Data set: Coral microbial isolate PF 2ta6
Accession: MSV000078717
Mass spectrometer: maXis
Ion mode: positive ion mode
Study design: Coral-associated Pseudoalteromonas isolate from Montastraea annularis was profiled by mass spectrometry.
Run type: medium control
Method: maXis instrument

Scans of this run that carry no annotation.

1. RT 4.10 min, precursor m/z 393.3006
        mz          I
   144.068        999
   163.812        916
   176.155        978
   209.186        395
   231.160        749
   271.027        562
   293.082        916
   329.131        791
   337.246        728
   352.074        624
   355.260        624
   356.273        645
   373.289        707
   374.219        957
   374.342        583
   390.694        770
   391.220        853
   391.315        520

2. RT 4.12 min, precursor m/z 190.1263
        mz          I
    91.048        251
    98.954        215
    99.045        349
   103.950        251
   105.960        257
   121.969        245
   131.966        276
   134.081        227
   140.815        264
   140.954        288
   149.085        227
   149.943        398
   151.947        233
   160.039        319
   168.931        337
   169.953        282
   172.976        355
   190.126        999

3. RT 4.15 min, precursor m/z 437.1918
        mz          I
   134.950        300
   176.067        255
   181.127        268
   207.985        379
   235.210        294
   250.075        268
   323.716        340
   347.158        307
   371.147        261
   371.182        281
   379.224        248
   394.293        307
   399.308        248
   404.758        392
   421.231        255
   434.176        307
   435.175        255
   437.191        999

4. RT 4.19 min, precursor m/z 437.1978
        mz          I
   167.072        253
   177.045        194
   236.909        239
   237.080        229
   308.286        189
   310.237        224
   311.156        229
   352.253        288
   360.851        253
   381.081        293
   396.168        199
   401.987        179
   413.429        214
   414.319        263
   434.886        194
   434.994        303
   435.284        174
   437.192        999

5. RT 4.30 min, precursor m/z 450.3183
        mz          I
   197.134        304
   207.822        336
   256.057        453
   318.966        281
   321.257        195
   365.169        226
   388.139        172
   389.131        226
   396.025        273
   407.286        343
   409.167        203
   414.297        999
   414.813        265
   415.315        663
   432.312        265
   433.195        320
   436.928        180
   448.117        242

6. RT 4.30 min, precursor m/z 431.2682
        mz          I
   123.120        527
   179.009        999
   201.132        890
   258.880        654
   298.176        871
   328.125        817
   351.179        672
   354.312        472
   363.693        744
   398.947        799
   399.312        708
   400.191        581
   410.471        454
   415.230        654
   415.769        690
   428.260        508
   429.042        817
   429.260        654

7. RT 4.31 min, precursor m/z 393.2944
        mz          I
   113.127        313
   135.112        305
   157.102        372
   191.133        330
   247.175        372
   276.871        271
   279.159        322
   301.208        398
   322.712        406
   327.236        398
   337.250        398
   338.880        330
   355.260        999
   367.674        288
   370.068        432
   391.208        466
   391.283        364
   393.290        567

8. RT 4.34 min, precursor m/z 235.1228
        mz          I
   185.989        677
   191.945        677
   196.933        914
   201.166        220
   217.952        186
   219.066        491
   233.041        999

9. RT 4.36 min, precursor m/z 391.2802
        mz          I
   135.114        408
   149.027        571
   158.113        510
   187.149        347
   191.040        347
   199.059        571
   209.126        367
   272.895        438
   312.170        489
   329.127        387
   337.243        336
   349.177        459
   353.251        673
   355.261        999
   372.271        428
   373.283        469
   389.250        469
   389.282        418

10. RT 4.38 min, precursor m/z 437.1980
        mz          I
   179.072        471
   197.005        811
   224.911        697
   235.058        999
   253.109        321
   254.170        943
   283.026        867
   287.843        660
   301.105        603
   353.209        735
   367.277        829
   368.124        622
   374.873        697
   392.047        660
   409.082        924
   417.299        584
   434.173        792
   435.197        641

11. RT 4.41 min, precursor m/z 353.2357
        mz          I
   132.096        534
   149.838        723
   154.904        844
   171.095        706
   174.002        430
   193.886        999
   197.036        551
   201.171        981
   225.102        189
   245.147        878
   317.217        671
   321.196        465
   326.837        551
   331.230        620
   351.227        620

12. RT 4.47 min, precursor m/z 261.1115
        mz          I
   117.964        161
   129.070        200
   131.909        157
   131.973        157
   136.126        161
   153.105        176
   165.089        153
   172.992        172
   186.046        204
   196.961        204
   204.098        184
   210.996        161
   223.096        161
   236.181        176
   238.911        165
   259.130        180
   259.159        157
   261.112        999

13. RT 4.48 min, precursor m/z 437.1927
        mz          I
   210.056        130
   210.872        134
   257.051        126
   283.300        138
   289.194        233
   347.192        130
   359.187        170
   366.942        142
   377.194        221
   382.181        122
   385.312        225
   392.945        126
   394.156        138
   395.187        130
   423.144        118
   426.813        146
   435.151        166
   437.194        999

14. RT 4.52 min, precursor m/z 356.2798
        mz          I
   140.142        177
   158.111        162
   167.111        192
   184.104        166
   207.106        279
   220.936        192
   222.123        234
   228.173        166
   279.923        185
   281.182        200
   293.899        166
   312.022        234
   318.220        173
   319.211        177
   328.911        158
   337.246        166
   354.239        204
   356.276        999

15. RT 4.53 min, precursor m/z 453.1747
        mz          I
    90.936        233
    97.064        204
   199.073        184
   201.160        247
   205.091        252
   223.102        184
   239.179        194
   256.935        209
   269.186        199
   302.815        257
   327.186        213
   341.286        179
   391.157        242
   414.306        534
   415.298        354
   415.325        344
   435.205        184
   453.171        999

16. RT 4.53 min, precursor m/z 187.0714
        mz          I
    79.896        439
   114.987        472
   116.968        384
   117.074        527
   125.974        143
   126.964        340
   127.968        417
   145.933        439
   163.941        999
   163.974        384
   174.987        659

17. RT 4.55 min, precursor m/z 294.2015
        mz          I
    96.093        799
   126.134        327
   133.040        817
   151.112        509
   177.940        472
   211.927        363
   225.905        763
   232.134        799
   233.135        745
   235.152        345
   237.022        745
   255.059        472
   259.207        600
   269.062        581
   277.189        708
   281.873        908
   285.738        999
   292.208        690

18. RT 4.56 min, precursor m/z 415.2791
        mz          I
    95.059        380
   119.086        999
   220.106        317
   230.921        214
   269.111        278
   282.869        214
   305.107        230
   319.015        214
   332.984        349
   355.132        270
   359.209        262
   373.096        254
   383.126        373
   385.109        285
   413.085        246
   413.263        270
   413.300        293
   415.278        396

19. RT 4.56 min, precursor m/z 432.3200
        mz          I
   194.971        802
   213.023        571
   226.944        731
   233.120        642
   234.939        588
   245.126        749
   256.143        856
   314.225        696
   356.145        892
   365.679        642
   384.918        713
   398.482        624
   406.761        678
   412.298        642
   414.313        945
   415.234        660
   429.252        767
   430.299        999

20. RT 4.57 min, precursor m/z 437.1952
        mz          I
   119.079        118
   181.087        128
   190.957        125
   253.081        146
   259.748        128
   264.125        153
   341.062        164
   358.867        128
   381.419        132
   389.174        161
   389.704        136
   396.033        118
   399.404        218
   402.294        125
   416.252        121
   433.357        121
   434.202        128
   437.192        999

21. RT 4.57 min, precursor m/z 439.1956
        mz          I
    96.980        169
   155.888        181
   156.958        238
   186.912        152
   260.900        263
   290.162        127
   342.282        103
   379.828         62
   384.095        136
   394.804        119
   394.926         86
   413.150        156
   423.324        160
   436.683        127
   437.139        111
   437.196        999
   437.248        123
   439.197        312

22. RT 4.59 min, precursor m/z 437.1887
        mz          I
   127.099         95
   163.006        100
   169.104        109
   275.074         92
   301.091         95
   323.095         85
   327.254        151
   335.215         80
   335.292         78
   351.190         85
   372.175         73
   379.445         97
   392.019         90
   395.313        109
   417.291         95
   422.383         90
   434.185        112
   437.193        999

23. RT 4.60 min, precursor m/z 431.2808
        mz          I
   145.099        515
   192.011        379
   212.756        421
   226.950        389
   229.048        452
   254.221        410
   318.203        463
   319.083        473
   326.107        515
   373.215        400
   376.707        400
   389.872        400
   415.222        400
   422.228        421
   429.122        410
   429.257        873
   429.376        463
   431.277        999

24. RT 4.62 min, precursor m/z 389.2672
        mz          I
   190.164        283
   223.143        361
   232.285        276
   237.107        340
   245.153        290
   255.195        418
   260.007        269
   305.217        319
   307.096        312
   307.689        425
   335.231        326
   353.244        999
   354.245        808
   355.257        290
   357.015        319
   373.284        333
   387.230        298
   389.271        354

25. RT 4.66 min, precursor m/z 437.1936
        mz          I
   179.136        120
   194.164        135
   196.986        144
   220.990        120
   227.184        129
   249.922        120
   278.893        135
   315.047        150
   316.054        138
   344.120        141
   367.743        117
   389.971        132
   390.089        117
   395.207        196
   398.205        153
   410.197        123
   417.222        123
   437.196        999

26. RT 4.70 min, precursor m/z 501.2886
        mz          I
   123.107        160
   203.051        155
   203.179        244
   215.190        216
   225.168        178
   229.205        216
   290.209        216
   302.155        211
   321.139        169
   339.276        206
   453.263        160
   462.735        169
   464.285        999
   464.344        192
   465.289        413
   478.256        286
   483.306        192
   499.788        230

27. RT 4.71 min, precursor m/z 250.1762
        mz          I
   102.925         98
   107.087        117
   123.118        139
   137.100        139
   140.150        202
   143.101        148
   166.079        113
   169.021        126
   187.073        139
   191.183        104
   207.172        104
   209.249        145
   211.132        113
   214.118        132
   222.099        151
   233.118        375
   248.164        142
   250.178        999

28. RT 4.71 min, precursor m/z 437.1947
        mz          I
   130.050        165
   226.764        110
   293.061        136
   294.005        110
   302.017         92
   351.130        127
   361.104         92
   363.147         95
   371.086         78
   375.069        150
   393.075         95
   393.288        121
   397.035         95
   407.656        115
   416.954         84
   417.234        107
   435.143         95
   437.195        999

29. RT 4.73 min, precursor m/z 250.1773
        mz          I
   121.029        103
   150.109         72
   158.957         80
   168.002         84
   181.831         95
   193.129         99
   205.117        111
   206.966         99
   208.221        103
   210.898         82
   232.807        147
   233.119        103
   233.184         76
   234.120         72
   234.939        103
   245.089         95
   248.230        101
   250.179        999

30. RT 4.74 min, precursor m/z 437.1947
        mz          I
    97.916        112
   126.103        104
   216.245         96
   233.184        126
   239.751         98
   240.099        164
   245.076        104
   265.034        115
   303.131        145
   310.031        126
   324.913        104
   351.187        106
   371.784        136
   372.283        106
   399.090        109
   412.084        112
   435.291        106
   437.200        999

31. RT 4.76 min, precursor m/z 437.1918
        mz          I
   113.091         54
   181.047         62
   193.118        135
   272.981         75
   282.133         85
   310.829         96
   341.242         78
   353.112         91
   361.278         88
   383.238         67
   384.980         75
   387.372         83
   421.975        135
   423.267         62
   433.142        106
   434.330         93
   435.068         70
   437.193        999

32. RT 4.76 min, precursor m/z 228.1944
        mz          I
    95.082        235
   109.101        288
   109.116        303
   111.085        280
   151.011        386
   153.027        272
   167.976        447
   169.122        250
   170.989        371
   174.903        280
   175.137        340
   189.085        507
   193.165        288
   211.161        522
   212.167        257
   214.080        303
   225.075        363
   228.192        999

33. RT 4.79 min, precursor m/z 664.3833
        mz          I
   176.015        321
   250.170        230
   270.977        342
   275.153        238
   328.936        217
   377.194        224
   430.089        272
   430.250        238
   435.516        217
   437.195        999
   437.254        356
   438.190        328
   439.206        335
   458.919        224
   509.382        272
   520.989        230
   662.167        259
   662.520        370

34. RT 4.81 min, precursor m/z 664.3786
        mz          I
   150.968        211
   241.893        197
   250.172        225
   251.076        211
   277.239        178
   318.760        206
   327.938        272
   436.247        188
   437.190        999
   438.194        225
   438.244        220
   439.191        300
   460.851        211
   475.196        183
   536.991        202
   558.767        220
   602.835        183
   618.806        192

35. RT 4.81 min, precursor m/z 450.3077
        mz          I
   133.102        368
   135.987        329
   140.959        342
   147.123        276
   224.116        342
   226.755        348
   241.207        276
   250.189        342
   287.149        283
   359.244        322
   387.180        368
   397.324        401
   414.308        999
   415.314        283
   429.224        276
   432.299        256
   433.254        263
   440.468        302

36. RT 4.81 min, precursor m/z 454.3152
        mz          I
   119.050        422
   147.118        405
   189.020        413
   215.184        327
   236.893        362
   244.930        327
   249.142        448
   329.127        388
   330.037        465
   343.169        388
   346.130        405
   369.877        327
   382.994        388
   385.156        370
   415.271        999
   434.235        344
   450.777        336
   452.281        336

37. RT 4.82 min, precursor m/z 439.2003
        mz          I
    99.909        128
   196.036        120
   227.157        124
   228.237        144
   250.179        175
   268.193        120
   297.871        159
   305.156        210
   351.097        222
   386.117        190
   397.202        140
   403.320        132
   407.150        167
   409.746        225
   413.304        120
   414.125        120
   437.104        167
   437.194        999

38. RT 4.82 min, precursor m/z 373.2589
        mz          I
   101.056        183
   121.101        191
   129.063        225
   147.067        333
   159.122        225
   199.174        187
   205.102        241
   239.176        221
   263.037        262
   281.269        179
   309.244        221
   337.255        254
   337.294        191
   342.794        233
   348.149        208
   355.265        999
   356.275        337
   358.284        191

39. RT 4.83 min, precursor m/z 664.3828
        mz          I
   154.964         98
   300.198        115
   301.222        106
   327.222        109
   370.022        104
   376.438         95
   387.204        109
   401.138        129
   416.844        123
   435.180        140
   436.820        151
   437.195        999
   437.261        151
   438.199        492
   439.184        104
   478.004        115
   583.220         92
   656.611         92

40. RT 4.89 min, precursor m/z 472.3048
        mz          I
   226.956        289
   251.168        368
   289.136        307
   291.104        298
   313.277        421
   329.250        403
   341.988        254
   347.155        386
   387.231        263
   397.284        456
   412.241        359
   419.198        254
   431.042        500
   431.274        596
   449.296        350
   470.297        324
   470.474        245
   472.307        999

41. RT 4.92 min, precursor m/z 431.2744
        mz          I
   105.072         71
   119.085         71
   149.980         69
   164.056         71
   196.130         93
   226.945        101
   241.225         95
   245.088         63
   259.140         74
   317.175         82
   346.130         69
   350.840         77
   414.291        156
   415.250         74
   428.260         76
   428.758         93
   429.215         76
   431.278        999

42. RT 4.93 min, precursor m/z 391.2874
        mz          I
   109.062        375
   143.097        375
   159.114        264
   167.101        312
   258.129        291
   265.131        409
   273.185        305
   339.298        291
   355.268        999
   356.250        278
   356.274        250
   371.064        389
   373.263        250
   379.162        368
   380.449        291
   381.835        250
   386.996        361
   389.280        340

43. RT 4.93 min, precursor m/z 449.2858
        mz          I
   109.103        421
   125.096        491
   160.117        377
   175.122        350
   201.160        368
   210.148        368
   229.178        377
   313.957        447
   339.038        403
   376.210        386
   384.099        430
   394.851        333
   414.298        999
   415.299        508
   431.265        333
   432.307        543
   447.361        430
   449.291        386

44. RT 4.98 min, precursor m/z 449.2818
        mz          I
   103.926        343
   107.090        374
   175.145        359
   339.274        328
   348.152        343
   353.388        336
   369.334        343
   383.336        359
   392.066        343
   393.201        328
   394.097        541
   397.324        343
   409.179        503
   414.301        999
   425.885        389
   432.313        336
   447.249        450
   447.373        473

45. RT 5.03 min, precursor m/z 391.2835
        mz          I
   133.095        298
   162.182        234
   199.146        279
   211.022        285
   241.948        240
   299.207        253
   303.913        246
   314.376        240
   317.062        272
   327.146        311
   334.069        260
   341.120        298
   355.266        999
   355.295        623
   356.307        246
   373.289        260
   389.170        266
   391.281        253

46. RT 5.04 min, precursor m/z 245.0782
        mz          I
   117.071        392
   128.952        274
   135.050        770
   155.075        192
   179.176        244
   188.083        259
   190.115        437
   206.123        363
   213.136        215
   215.123        303
   229.120        237
   233.126        244
   236.094        437
   242.131        355
   243.146        363
   243.236        303
   245.079        999

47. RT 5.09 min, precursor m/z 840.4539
        mz          I
   226.944        706
   227.235        559
   268.215        599
   281.089        519
   309.126        493
   323.271        999
   324.276        666
   369.285        506
   383.122        546
   437.165        573
   442.775        519
   523.503        692
   698.867        493
   704.746        533
   762.759        959
   803.453        586
   819.419        573
   836.895        706

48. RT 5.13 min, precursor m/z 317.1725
        mz          I
   150.060        108
   159.112         91
   198.969         96
   221.108        101
   235.170        128
   246.095         91
   264.141        108
   264.167        130
   273.872        118
   275.127        156
   275.737        125
   298.245        101
   299.159        999
   300.166        125
   300.179        125
   315.248        101
   315.276        104
   317.172        366

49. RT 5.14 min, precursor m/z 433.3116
        mz          I
   148.118        763
   158.083        708
   161.128        690
   171.116        854
   227.777        708
   231.172        836
   239.139        745
   271.079        944
   297.119        763
   316.082        690
   334.070        818
   343.283        726
   358.227        963
   386.828        781
   398.181        836
   414.316        890
   415.307        999
   430.415        836

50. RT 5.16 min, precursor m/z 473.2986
        mz          I
    97.068        746
   121.101        936
   291.997        603
   333.122        650
   340.152        571
   356.036        603
   364.239        587
   369.201        698
   390.183        698
   391.953        761
   397.269        650
   413.134        666
   429.133        587
   431.046        999
   435.678        587
   446.229        603
   452.154        635
   471.536        619

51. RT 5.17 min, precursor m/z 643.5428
        mz          I
   132.096        591
   217.041        400
   317.168        400
   325.125        356
   347.129        321
   385.035        391
   387.998        434
   434.252        356
   438.197        356
   438.227        408
   442.951        339
   445.071        426
   494.304        434
   609.533        408
   610.490        382
   627.448        365
   627.528        330
   643.542        999

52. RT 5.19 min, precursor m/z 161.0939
        mz          I
    97.969        336
    98.968        291
   105.070        149
   112.950        231
   118.037        261
   121.044        283
   133.076        350
   146.983        209
   148.079        246
   161.096        999

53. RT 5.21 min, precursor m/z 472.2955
        mz          I
   189.164        926
   200.056        317
   201.050        926
   257.031        731
   337.136        902
   339.221        755
   386.808        536
   395.123        268
   397.284        853
   407.202        877
   421.244        828
   424.712        999
   452.023        780
   470.329        780

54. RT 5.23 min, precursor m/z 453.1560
        mz          I
    93.084        374
   175.043        390
   175.111        341
   199.180        357
   249.136        512
   298.262        374
   333.249        357
   336.925        414
   339.272        366
   363.746        398
   373.331        341
   397.162        390
   404.151        349
   414.305        999
   415.294        780
   416.333        357
   437.182        357
   451.157        487

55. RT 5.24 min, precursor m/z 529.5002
        mz          I
   100.078        980
   133.977        529
   190.027        705
   250.170        607
   264.176        705
   272.049        901
   280.180        803
   307.177        607
   308.848        999
   340.871        627
   437.173        588
   437.202        843
   438.184        784
   447.225        882
   469.319        666
   525.469        882
   527.212        647
   529.497        744

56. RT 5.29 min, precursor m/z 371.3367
        mz          I
   144.907        830
   192.990        415
   196.188        692
   236.911        507
   259.117        538
   259.184        692
   268.264        677
   295.199        754
   305.906        615
   312.911        999
   330.109        584
   341.036        430
   352.857        646
   353.219        769
   369.212        430
   369.273        630
   369.319        723
   369.399        523

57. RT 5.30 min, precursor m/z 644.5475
        mz          I
   229.039        445
   316.163        356
   329.124        396
   365.869        415
   409.191        336
   488.231        455
   496.092        495
   573.175        435
   577.749        475
   599.330        336
   602.064        346
   609.502        999
   610.504        396
   611.399        336
   626.523        782
   627.529        732
   641.549        346
   642.277        346

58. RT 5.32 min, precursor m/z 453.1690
        mz          I
   144.862        143
   184.136        162
   209.157        147
   220.972        209
   263.043        143
   304.940        173
   323.227        162
   338.050        143
   371.155        176
   390.026        154
   410.817        132
   415.313        184
   420.343        136
   424.138        147
   431.178        151
   451.234        151
   451.304        129
   453.167        999

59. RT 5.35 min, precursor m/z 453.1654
        mz          I
   153.061         95
   206.046         64
   263.201         93
   283.846         70
   285.063         85
   337.951        103
   359.244         66
   360.254         87
   361.229         93
   392.169         83
   413.268         89
   415.255         70
   428.264         87
   429.244         89
   430.155         91
   450.237         77
   451.212         89
   453.170        999

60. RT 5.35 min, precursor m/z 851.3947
        mz          I
   232.907        151
   308.695        165
   308.876        168
   367.682        165
   406.108        161
   419.023        158
   437.195        999
   437.256        165
   438.198        361
   472.357        179
   517.175        147
   759.906        172
   760.328        147
   797.394        158
   801.003        151
   806.318        172
   807.973        168
   808.013        224
